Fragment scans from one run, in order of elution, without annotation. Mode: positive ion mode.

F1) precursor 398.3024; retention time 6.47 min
141.8720 29
142.9358 35
166.9419 29
203.9052 27
229.1593 27
264.1305 39
266.1751 34
309.2764 100
332.4028 42
396.2206 34

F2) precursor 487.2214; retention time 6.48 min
109.1048 23
221.1364 27
359.8156 26
365.1805 24
383.1594 26
407.3325 80
465.3084 25
469.3479 25
485.2878 100
485.3954 25

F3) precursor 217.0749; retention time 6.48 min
128.9861 77
135.0816 72
158.9536 73
158.9737 64
161.1084 52
166.1920 19
172.1133 66
199.9155 61
208.0578 100

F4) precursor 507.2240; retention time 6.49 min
196.9525 74
311.3008 72
327.8723 72
391.2099 75
391.2808 70
424.1671 80
429.3154 100
430.3206 87
485.2419 77
498.9662 91

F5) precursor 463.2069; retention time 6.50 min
135.9642 85
221.1335 95
254.1840 94
351.2234 100
385.2931 84
404.9590 94
460.2868 87
460.7709 81
461.1095 81
461.2607 82

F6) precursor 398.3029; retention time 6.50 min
135.0798 25
142.0783 21
189.0491 25
266.7176 27
309.2769 100
319.2103 23
355.7429 24
377.6867 23
395.3418 21
395.8067 20

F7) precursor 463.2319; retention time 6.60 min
111.0421 58
127.0431 65
186.0894 65
192.9792 62
196.9414 75
246.9987 69
337.1690 57
344.1917 51
377.1941 100
378.1820 57

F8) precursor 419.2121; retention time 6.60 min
124.1219 36
135.0030 39
142.0617 40
218.9903 44
254.0318 36
283.2641 34
284.2639 59
349.4021 41
416.3749 100
417.3799 94

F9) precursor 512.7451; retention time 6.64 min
166.1330 72
199.1173 83
281.3058 92
331.1778 80
415.7016 80
425.1515 76
426.7163 100
501.3423 85
501.8243 77
509.8281 83

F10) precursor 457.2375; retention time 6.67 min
265.1796 62
269.2130 50
276.1531 54
316.2381 47
373.2129 79
392.9716 48
424.2687 47
429.2029 52
454.2596 100
455.3236 66

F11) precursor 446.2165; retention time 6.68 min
188.1007 45
362.2276 28
435.2971 68
443.2785 29
443.3312 100
443.3859 61
443.7812 35
443.8083 48
444.3120 43
444.3878 65

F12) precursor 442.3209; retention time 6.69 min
99.0467 71
111.1197 77
135.1162 68
166.0892 80
254.1489 100
309.2744 85
315.1733 75
351.7006 80
399.2245 90
440.3616 83

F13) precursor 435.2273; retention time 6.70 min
252.1700 39
254.1457 39
289.1697 36
340.2162 42
351.2003 36
402.2518 100
402.7652 64
425.3233 51
432.2626 75
433.2188 40

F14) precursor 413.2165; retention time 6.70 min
132.1056 89
188.1031 61
276.1493 55
283.2640 66
311.2914 73
329.1844 78
402.2990 100
411.2904 57
411.3219 56
411.3644 69

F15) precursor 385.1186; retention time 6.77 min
135.0060 71
141.0081 54
191.1699 57
224.8119 59
297.2844 100
311.2079 63
329.2392 72
342.2159 59
343.2046 53
350.1945 66

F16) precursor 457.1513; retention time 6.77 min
138.1353 66
142.9357 69
157.1098 77
258.1203 100
267.1889 66
372.8677 67
377.2634 95
379.1691 84
436.2395 80
443.1915 70

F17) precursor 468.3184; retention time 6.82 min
128.0428 29
161.0980 23
221.1389 27
257.2512 34
283.1786 38
303.1752 23
383.1780 27
385.1773 100
451.3605 90
452.3499 41

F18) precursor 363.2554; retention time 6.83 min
103.9885 43
133.0904 100
170.2023 58
177.1149 44
195.1296 88
257.2490 63
281.2373 65
282.2576 46
297.2392 44
337.1686 48

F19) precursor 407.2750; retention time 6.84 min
114.1459 42
133.0865 84
135.0098 44
136.9334 49
177.1060 41
213.2243 49
239.1510 100
240.1635 46
365.1878 42
407.2768 48

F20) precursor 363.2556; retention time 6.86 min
104.8895 31
133.0848 75
195.1261 90
196.1324 67
233.0638 33
250.0858 44
281.2413 100
281.2991 44
303.1136 43
340.9579 31

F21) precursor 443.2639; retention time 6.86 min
190.9638 39
195.0859 44
277.2420 40
311.2960 38
384.1900 53
384.9026 37
385.1775 100
410.8042 48
441.2595 42
441.3206 47

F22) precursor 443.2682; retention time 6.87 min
114.0970 64
184.0831 68
188.1089 69
193.0868 64
309.2814 66
359.0305 65
383.1855 100
384.2033 62
409.3353 81
441.3249 86

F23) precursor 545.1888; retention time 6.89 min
138.0955 77
177.1250 69
202.1612 74
254.0886 69
320.6658 100
437.6537 71
490.5954 81
515.8917 71
542.4379 71
543.2145 82

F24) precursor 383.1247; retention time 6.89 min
120.9520 83
223.1530 60
278.1436 63
324.2535 64
325.1917 83
359.2267 100
361.8717 61
381.2211 64
381.2953 64
381.3499 69

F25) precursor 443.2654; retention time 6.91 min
91.0593 66
199.1226 73
289.2170 79
309.2870 64
322.8396 68
361.1754 62
385.0036 62
393.1602 62
409.2712 73
441.2830 100

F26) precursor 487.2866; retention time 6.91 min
139.1099 48
153.0704 46
157.1098 60
191.0378 49
262.1385 45
367.1069 44
422.2099 45
426.0089 47
485.2837 90
487.2906 100

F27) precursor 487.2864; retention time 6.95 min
122.9784 45
178.9946 50
210.1152 46
256.9996 45
279.2503 62
324.1178 40
378.2866 39
418.2943 39
485.2800 100
487.2909 63

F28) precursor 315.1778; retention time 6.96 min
91.0613 54
95.0927 100
190.9638 48
238.1567 58
257.0060 71
258.2645 52
276.3349 60
300.1759 54
313.2140 71
313.2548 65

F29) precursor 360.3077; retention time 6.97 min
91.0577 100
120.9129 55
163.1891 64
231.8728 54
236.9915 72
249.2121 48
268.2927 59
294.0161 59
313.0298 49
358.2966 59

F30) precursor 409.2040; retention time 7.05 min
181.0237 44
226.9175 43
270.9857 61
280.1687 49
326.2805 63
362.1787 42
367.1874 44
378.3379 100
400.2753 47
406.2656 48

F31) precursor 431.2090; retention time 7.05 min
97.1057 32
125.0948 37
133.0885 39
279.1671 32
311.2923 100
312.2990 55
321.2330 32
384.3874 34
390.1362 35
429.3167 53

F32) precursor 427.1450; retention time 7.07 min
151.0999 84
279.2300 84
294.6879 100
348.2385 78
363.2131 80
387.1739 80
387.2561 82
425.2372 88
425.2741 84
425.3603 74

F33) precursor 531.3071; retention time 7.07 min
187.1141 67
213.1721 91
241.1508 63
253.1865 63
279.8122 64
442.9443 66
461.3416 76
516.8324 71
529.3423 99
529.5956 100

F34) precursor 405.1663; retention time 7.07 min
98.9873 27
136.0848 20
319.0430 25
325.2701 100
326.2732 36
363.1979 23
366.2077 21
398.2590 24
403.2066 24
403.3625 26

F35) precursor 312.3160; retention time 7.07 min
148.9671 84
224.0130 93
251.2449 84
254.9235 62
257.2482 65
268.9645 100
272.0936 64
275.8386 65
307.2467 69
310.1299 75

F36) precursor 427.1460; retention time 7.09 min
142.9428 92
175.1417 42
283.2815 40
297.8666 45
308.0879 48
311.3003 100
335.3915 67
341.2332 43
366.9545 40
415.3320 52

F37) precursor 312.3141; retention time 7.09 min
122.0180 68
135.0515 56
141.0955 77
146.0741 56
150.0694 100
161.0275 59
179.0370 73
255.9031 59
271.0770 56
297.2624 55

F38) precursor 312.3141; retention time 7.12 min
135.0051 90
165.1621 60
171.1303 81
191.1835 79
194.9661 62
212.0549 56
216.9130 88
250.1861 100
261.2017 96
275.2736 71

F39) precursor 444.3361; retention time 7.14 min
260.1671 27
303.1547 33
306.1313 28
311.2964 100
312.2955 69
341.1962 29
343.1951 31
346.8730 29
358.0055 38
444.3339 52

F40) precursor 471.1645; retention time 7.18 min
119.0925 85
193.0842 61
195.1303 61
270.9755 66
276.1793 61
277.2253 66
368.2901 61
399.4156 62
469.3559 58
469.3669 100

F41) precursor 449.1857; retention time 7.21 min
296.1758 16
315.0002 12
369.2982 100
370.3021 17
371.3048 14
409.9798 11
446.4104 13
446.9445 11
447.2656 31
447.3485 14

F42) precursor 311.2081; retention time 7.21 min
128.1083 77
133.1021 87
133.9944 72
164.2020 93
188.0816 70
211.0101 79
213.8466 77
241.0518 72
281.0585 100
309.1657 92

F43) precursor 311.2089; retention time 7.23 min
121.1030 75
130.9709 100
192.7716 96
193.0867 58
194.9993 64
215.9029 80
255.2443 22
293.2819 75
309.2133 60
309.3113 24

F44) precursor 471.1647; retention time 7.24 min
135.0166 100
189.1117 91
293.1830 79
295.1319 91
295.2344 81
315.1836 65
334.1096 84
337.3218 77
418.7289 67
426.8592 84

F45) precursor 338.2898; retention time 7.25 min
109.9168 85
114.0949 89
167.1423 100
207.2117 77
237.2267 77
251.2417 91
268.0840 79
278.1436 77
321.3155 89
325.3940 77

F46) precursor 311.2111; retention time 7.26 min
133.0699 52
163.0310 72
163.9139 59
200.8363 65
205.1002 62
268.2632 38
273.8755 42
293.1322 58
309.1276 100
309.2310 49

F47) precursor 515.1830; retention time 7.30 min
139.0561 49
163.0262 43
216.8781 43
299.1631 39
352.1526 38
435.3665 100
460.8207 49
469.2962 43
482.3062 39
512.7873 40

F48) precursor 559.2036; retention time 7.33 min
106.0032 51
151.0340 46
210.1123 52
227.1875 44
342.6650 45
482.2265 47
534.3236 100
553.8415 46
557.3453 56
557.6461 49

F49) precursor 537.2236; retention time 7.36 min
231.0850 24
457.3513 100
458.3524 45
459.3609 37
522.3664 25
533.8401 24
534.0010 26
534.3393 31
535.3079 24
535.3401 26

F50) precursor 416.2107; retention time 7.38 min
163.1480 80
177.1118 89
259.8656 96
313.2086 100
367.0612 84
372.8984 95
373.9597 89
413.2792 84
414.2822 89
414.3901 95

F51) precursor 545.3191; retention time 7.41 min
273.8163 88
313.2157 98
326.1628 100
353.2623 100
433.9523 88
499.4772 96
513.3729 83
539.1547 83
543.2842 88
543.3909 94

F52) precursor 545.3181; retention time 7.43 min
223.1680 69
254.1425 75
347.9118 79
406.7387 70
512.8229 77
525.6463 84
530.4294 100
532.9716 74
535.9435 83
542.3431 77

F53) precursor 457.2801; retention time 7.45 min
99.0447 81
199.1311 93
201.8219 76
205.2057 100
217.2004 98
231.0820 78
395.3375 76
437.3957 76
439.3832 72
455.2861 78

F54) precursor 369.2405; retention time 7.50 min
95.0867 86
184.8588 75
199.0328 96
269.1081 68
286.1119 77
307.1873 71
350.8725 100
362.0610 70
366.2305 70
367.1659 73

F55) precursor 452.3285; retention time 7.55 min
151.1000 31
291.2650 28
313.0011 43
315.0017 32
323.2406 36
345.0746 30
360.7411 35
385.1798 30
432.2589 36
435.3647 100

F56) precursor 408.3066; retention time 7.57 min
117.9637 21
195.1218 27
241.1043 28
320.6551 25
350.1870 26
391.3389 100
392.3321 21
393.3457 22
405.2349 32
406.2130 30

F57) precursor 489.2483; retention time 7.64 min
226.9562 57
369.8380 81
375.0571 63
459.2877 58
469.3515 63
476.0490 65
476.4095 83
486.3422 69
487.2578 69
487.3611 100

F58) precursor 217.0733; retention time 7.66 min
107.8675 66
122.8416 68
133.9899 56
164.1027 88
173.9955 71
186.1356 66
197.8053 69
198.0993 100
199.0639 71
215.0825 73

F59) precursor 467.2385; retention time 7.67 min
94.9336 63
158.8709 61
339.2661 61
366.3148 56
372.1115 64
384.3129 58
398.0410 53
425.8698 56
465.3150 100
467.2452 54

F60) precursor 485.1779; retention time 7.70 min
201.1552 69
355.1761 57
372.9176 66
381.3033 79
408.2892 93
417.3704 100
441.2873 64
452.2823 77
465.3767 85
481.8065 59

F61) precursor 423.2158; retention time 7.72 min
181.1976 66
299.9790 100
349.1860 75
355.0261 61
363.2775 69
379.3473 66
381.0896 71
412.8133 85
420.3026 71
421.2415 64

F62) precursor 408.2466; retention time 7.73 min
122.0554 29
192.1452 33
206.1190 28
236.1608 27
244.1764 36
250.1750 100
266.1718 28
406.2414 38
406.2735 30
406.7177 30

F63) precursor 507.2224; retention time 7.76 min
221.1546 23
264.9271 17
407.3459 20
427.3360 100
428.3394 46
441.2675 19
486.2779 22
505.1069 18
505.2560 16
505.3387 16

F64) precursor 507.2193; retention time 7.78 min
198.0856 17
239.2331 20
375.9993 18
391.2107 17
391.9825 15
397.7400 20
427.3378 100
428.3389 48
458.9992 18
505.3395 22

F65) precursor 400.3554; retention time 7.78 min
146.9802 55
185.0136 54
213.0884 62
248.0166 54
274.0806 51
283.2554 50
352.3848 51
382.4001 100
383.4095 57
384.3959 59

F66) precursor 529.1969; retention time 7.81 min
142.9429 64
221.1364 39
239.1489 45
278.2534 39
367.7099 38
444.2145 38
449.3757 100
507.9050 55
526.2975 46
527.3596 40

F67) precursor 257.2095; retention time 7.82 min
102.0677 73
153.1320 57
163.1505 85
167.1398 65
195.1747 87
205.2485 100
219.2125 60
220.2110 57
255.0888 52
255.2604 62

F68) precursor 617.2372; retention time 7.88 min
125.8772 79
135.0030 75
378.9252 85
414.8619 87
427.3863 82
475.3551 73
497.3734 100
577.3820 88
585.3013 72
614.9887 91

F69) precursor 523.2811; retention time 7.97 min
195.1330 17
409.3797 15
409.7261 16
414.0677 16
449.3459 17
452.3052 22
508.2142 17
514.2750 24
521.3410 100
523.2811 17

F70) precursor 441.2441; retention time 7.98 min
127.1260 63
188.1089 61
221.1333 62
232.1251 67
252.1605 72
254.1442 78
296.1758 73
318.7125 62
329.6834 83
437.2395 100

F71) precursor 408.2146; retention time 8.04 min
136.0013 68
187.0325 69
203.0082 71
209.1844 71
270.9784 100
305.1644 81
325.2793 84
341.3068 71
387.2797 79
406.3496 68

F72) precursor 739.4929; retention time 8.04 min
270.9689 7
364.9788 8
381.2970 100
382.3004 33
383.0151 7
383.3069 12
542.8901 8
713.4161 7
727.5475 10
737.4722 7

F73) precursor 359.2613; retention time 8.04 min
95.0887 12
111.1218 13
200.8760 16
249.2649 13
267.2668 39
268.2733 28
285.2748 18
341.3058 100
342.1897 16
342.3071 15

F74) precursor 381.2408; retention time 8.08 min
233.2226 60
255.7376 57
265.2861 78
314.9967 100
338.3317 49
340.1827 60
354.4190 71
356.2946 86
379.2041 52
379.3495 66

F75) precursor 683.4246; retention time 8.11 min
177.1093 37
315.3149 39
441.2835 43
597.3124 45
617.4570 100
618.4699 65
619.4601 62
639.4834 40
679.4574 40
680.4401 46

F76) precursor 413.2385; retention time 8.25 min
122.9342 60
153.1494 53
239.1342 66
239.2450 56
297.9046 59
300.9106 66
357.3512 61
378.1897 63
397.4197 97
411.3076 100

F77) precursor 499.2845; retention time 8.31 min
151.0953 61
226.9526 100
241.2161 71
296.0154 59
320.8696 56
366.1322 57
420.4054 61
479.9703 88
480.3104 54
496.3032 66

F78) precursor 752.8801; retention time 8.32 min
117.9380 59
159.9715 66
240.1942 56
353.3060 76
498.3002 58
708.4720 59
717.4555 100
749.5441 60
750.4526 75
750.5347 68

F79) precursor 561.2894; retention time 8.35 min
241.1141 84
270.9727 65
407.0444 75
439.2587 76
463.2720 75
501.8111 68
505.2808 94
527.4965 78
546.4995 100
559.4288 68

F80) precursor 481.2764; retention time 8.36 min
227.1366 75
232.1364 79
304.1541 77
311.1558 79
334.9003 72
347.2372 70
395.2670 100
438.9878 72
450.8158 79
478.8156 89

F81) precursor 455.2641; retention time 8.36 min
143.0050 92
149.0646 79
187.1008 85
189.2245 73
192.9407 67
375.3394 88
419.2515 81
452.1774 77
453.2263 92
453.3005 100

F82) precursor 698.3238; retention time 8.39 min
226.9510 31
327.2680 20
396.2294 24
642.4226 23
664.4386 100
664.9301 73
665.4460 39
665.9513 29
666.9479 23
669.8032 26

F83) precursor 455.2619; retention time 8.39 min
320.8557 61
345.9594 69
387.2495 84
413.3080 35
422.2154 100
453.0881 73
453.1983 73
453.3296 63
455.2552 75

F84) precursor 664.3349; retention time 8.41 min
130.9893 59
189.1065 58
307.2747 54
527.3040 57
587.4559 61
650.3331 62
653.8344 63
661.4578 83
662.4392 83
662.4724 100

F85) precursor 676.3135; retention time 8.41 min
135.0072 19
141.0956 18
316.9211 17
416.2574 17
642.4201 100
642.9319 96
643.4111 29
647.1956 23
672.9158 17
673.4568 27

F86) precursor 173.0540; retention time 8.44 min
130.0458 79
133.9345 77
142.9785 100

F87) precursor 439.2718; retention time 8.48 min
100.8972 55
129.9893 48
271.0479 40
348.0200 46
352.8741 42
381.2068 37
406.2115 44
436.4023 53
437.2375 100
437.3216 40

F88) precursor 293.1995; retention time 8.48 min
83.9941 9
102.0898 12
139.8222 8
156.9879 8
158.9688 10
160.1351 100
226.9687 10
273.2197 14
274.2139 11
277.1693 8

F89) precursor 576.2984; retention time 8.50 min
226.9507 50
316.1921 53
394.8042 54
506.9865 50
544.9072 56
556.3407 53
573.3475 71
573.4071 61
573.9030 100
574.3942 60

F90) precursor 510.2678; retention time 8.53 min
372.1460 56
373.2102 73
373.7255 65
386.2782 61
499.3686 58
506.4711 55
507.3255 93
507.8066 100
507.8646 88
508.3361 60

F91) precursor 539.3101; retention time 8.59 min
150.9777 65
201.1271 72
229.2888 88
253.7748 69
331.0580 72
393.3381 72
424.2695 100
502.6936 74
537.0914 97
537.2621 68

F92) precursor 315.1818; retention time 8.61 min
111.0799 59
220.8435 72
242.7884 85
246.0675 31
248.1509 63
269.0332 65
272.7046 22
289.3526 76
313.2009 85
313.3602 100

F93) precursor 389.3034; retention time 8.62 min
117.0946 33
127.1487 100
184.8863 69
197.2357 93
253.8861 58
297.2081 93
313.3184 64
373.3528 62
387.1316 91
387.3744 60

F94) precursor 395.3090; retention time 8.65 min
106.0771 18
109.1071 15
125.0260 19
135.0033 18
289.2856 15
327.1599 16
359.1259 17
393.2062 100
393.2975 28
395.3095 17

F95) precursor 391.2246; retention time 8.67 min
113.1366 16
121.0356 18
149.0255 100
150.0260 17
167.0331 16
348.9380 14
389.1296 21
389.1742 13
389.2360 17
389.2846 18

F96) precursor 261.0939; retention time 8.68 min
124.9482 19
208.8196 93
259.1229 100
259.1371 72

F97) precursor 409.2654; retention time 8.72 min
135.0089 87
178.1224 89
190.8923 79
270.9896 87
275.0792 53
295.9090 62
365.1692 94
371.1677 70
376.2534 55
407.1817 100

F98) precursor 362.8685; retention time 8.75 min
127.8473 30
158.9671 54
217.1038 26
226.9500 100
226.9864 39
246.8642 42
294.9409 27
343.2987 27
361.1115 29
361.2325 28

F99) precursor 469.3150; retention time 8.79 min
214.9830 98
226.9517 91
262.8284 81
291.0405 88
314.7141 100
315.0319 79
385.2340 88
405.2188 78
448.0979 91
467.7966 84

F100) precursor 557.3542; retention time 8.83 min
128.0814 72
271.0018 68
327.0476 82
334.1284 63
422.8730 90
477.9489 66
484.2867 89
554.3835 77
554.8520 100
554.8691 73

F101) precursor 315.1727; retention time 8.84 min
90.0728 27
127.1463 31
134.9984 42
233.1225 42
238.0307 31
246.9393 25
257.1877 39
284.1901 36
313.1736 25
313.2091 100

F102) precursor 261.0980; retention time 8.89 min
123.1440 12
219.1318 69
253.8796 100
259.0742 92

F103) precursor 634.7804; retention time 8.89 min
158.9630 56
216.9280 50
226.9501 81
306.0588 48
309.2780 71
335.4066 46
430.9208 71
498.8985 100
566.8961 89
632.4388 51

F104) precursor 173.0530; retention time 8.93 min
124.9903 85
126.1409 89
139.8316 74
146.8233 40
157.0777 100
158.1007 62
169.9638 89
171.0648 83

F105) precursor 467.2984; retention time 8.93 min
133.8311 98
139.0046 80
145.8772 77
185.8806 78
202.9858 73
322.0863 77
384.1537 80
398.3153 87
462.2875 73
465.3326 100

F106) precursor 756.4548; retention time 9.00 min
226.9497 91
265.9706 85
270.9753 100
731.4465 79
738.2002 90
744.7678 84
752.5157 88
754.4736 90
754.6080 82
756.4594 88

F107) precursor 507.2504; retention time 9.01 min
226.9504 88
288.1826 70
339.2512 60
347.2182 61
387.0605 99
406.9476 75
497.1807 100
505.1297 67
505.3160 58
505.3876 61

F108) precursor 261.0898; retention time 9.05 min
78.9264 41
84.0141 73
119.8472 71
136.8543 86
139.9939 31
187.0570 69
208.0433 98
213.0153 100
246.2236 29
259.0958 76

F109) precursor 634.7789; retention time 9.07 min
226.9535 66
283.2614 34
294.0052 37
326.0298 31
430.9118 81
451.2081 35
498.9036 100
499.9176 39
631.4365 72
632.8627 33

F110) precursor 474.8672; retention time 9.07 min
98.1280 23
134.9497 23
226.9504 26
253.2424 26
270.0786 22
270.9770 100
430.9108 22
469.6796 25
473.1924 28
473.3353 34

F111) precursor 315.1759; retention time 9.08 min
100.0553 77
119.9257 58
187.1195 63
191.1534 49
232.1087 46
249.0858 76
269.1213 76
281.0586 66
284.2906 70
313.2154 100

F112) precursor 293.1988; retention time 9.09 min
112.0805 16
118.0373 13
123.0953 14
142.1186 12
156.9927 13
158.1242 12
158.9700 16
160.1353 100
161.1402 20
273.2232 22

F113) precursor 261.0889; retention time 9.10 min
111.1030 75
114.0355 82
131.0031 94
200.0646 82
222.9541 55
231.1396 62
259.0893 100
259.1101 94

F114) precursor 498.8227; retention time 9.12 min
106.9109 62
159.9692 91
226.9504 98
276.0543 66
294.8084 49
362.9265 100
430.1565 61
430.9183 65
440.2526 50
463.2899 49

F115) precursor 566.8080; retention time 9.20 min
158.9662 49
178.9918 42
294.9399 45
362.9202 100
430.9130 69
498.8965 35
564.2772 48
564.8304 38
564.9202 37
565.1189 38

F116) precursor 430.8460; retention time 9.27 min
122.1656 11
217.0015 11
226.9518 100
260.9484 10
340.2422 10
362.9282 16
376.4430 11
428.2432 14
428.3256 12
429.3133 18

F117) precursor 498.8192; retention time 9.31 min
135.0050 24
158.9685 22
226.9531 100
292.9650 20
362.9270 73
364.9300 21
377.3573 20
430.9120 84
496.8205 20
497.2245 19

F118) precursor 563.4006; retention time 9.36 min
226.9523 100
255.2687 30
294.9308 28
313.3095 49
315.0148 30
362.9285 36
379.9138 26
425.1023 26
430.9164 69
474.9043 31

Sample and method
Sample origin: Homo sapiens
Mass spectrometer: maXis
Clinical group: healthy
Method: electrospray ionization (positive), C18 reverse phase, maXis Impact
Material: skin swab
Extract: ethanol-water (1:1)
Dataset: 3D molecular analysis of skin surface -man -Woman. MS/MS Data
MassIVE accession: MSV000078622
